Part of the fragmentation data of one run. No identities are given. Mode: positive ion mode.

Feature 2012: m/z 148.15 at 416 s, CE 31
130.08	999
102.10	476
129.07	473
121.05	114
101.14	109
88.16	56
131.12	48

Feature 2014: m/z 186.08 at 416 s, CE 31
170.01	999
167.08	672
110.14	588
169.08	488
168.26	438
143.04	196
139.16	145
157.11	133
104.17	122
120.11	120
140.14	115
123.17	112
95.08	104
151.19	91
158.22	76
126.12	76
77.09	64
141.07	57
111.09	57
153.08	48
149.24	47
142.28	44

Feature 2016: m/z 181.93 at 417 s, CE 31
134.13	999
133.10	458
135.11	414
164.00	220
163.19	115
154.10	102
149.04	64
136.16	56
162.09	35

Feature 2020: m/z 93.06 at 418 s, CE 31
75.10	999
57.13	128

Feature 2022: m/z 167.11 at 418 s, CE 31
120.09	999
149.04	885
121.09	876
139.08	450
148.06	255
138.10	238
123.08	193
150.09	139
107.15	136
124.20	114
140.19	103
105.17	89
135.10	86
125.14	78
109.08	75
122.10	68
81.19	47
108.13	45
111.15	41
95.13	41
136.05	40
151.09	38

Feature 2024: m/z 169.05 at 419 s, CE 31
151.10	999
141.12	478
150.30	201
123.12	148
140.18	73
109.20	70
107.22	64
152.10	56
121.98	40

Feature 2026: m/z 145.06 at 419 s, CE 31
127.01	999
85.11	484
99.09	237

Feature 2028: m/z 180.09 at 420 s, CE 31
163.12	999
134.15	704
133.10	622
162.04	603
150.93	464
152.08	323
161.24	188
135.13	180
132.16	86
137.08	51
145.13	50
146.98	42
105.11	41
138.21	38
144.25	34

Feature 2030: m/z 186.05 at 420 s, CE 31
170.00	999
167.06	668
169.02	531
110.06	488
168.08	316
157.03	147
143.00	144
120.09	127
123.21	118
139.23	112
151.19	104
104.11	99
95.05	93
140.19	92
149.24	69
111.12	66
77.11	64
158.11	46
125.13	44
153.07	44
150.17	42
126.17	40

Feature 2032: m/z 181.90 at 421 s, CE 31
134.15	999
133.17	469
135.13	378
164.00	237
163.13	125
154.09	106
136.19	52
149.08	35

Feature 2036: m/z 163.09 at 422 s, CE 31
107.15	999
89.08	316
145.07	269
117.08	217
145.97	181
132.06	153
133.89	128
143.99	109
118.96	92
135.02	70
131.13	58
101.23	54
118.02	47
147.08	40
116.13	36
127.06	33

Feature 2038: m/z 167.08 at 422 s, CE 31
120.15	999
121.08	866
149.09	844
139.09	338
138.10	259
147.98	244
123.17	191
150.07	146
107.14	115
125.12	91
124.19	90
134.82	64
105.14	64
109.20	61
122.31	48
97.23	45
131.19	45
140.02	45
130.17	42
137.35	39
108.18	36
95.07	34

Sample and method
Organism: Rattus norvegicus
Instrument: Thermo Q Exactive Orbitrap
Method: positive mode, reversed phase C18-PFP
Material: brain tissue
Sample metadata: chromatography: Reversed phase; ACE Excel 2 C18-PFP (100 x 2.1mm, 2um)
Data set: Cocaine administration and withdrawal
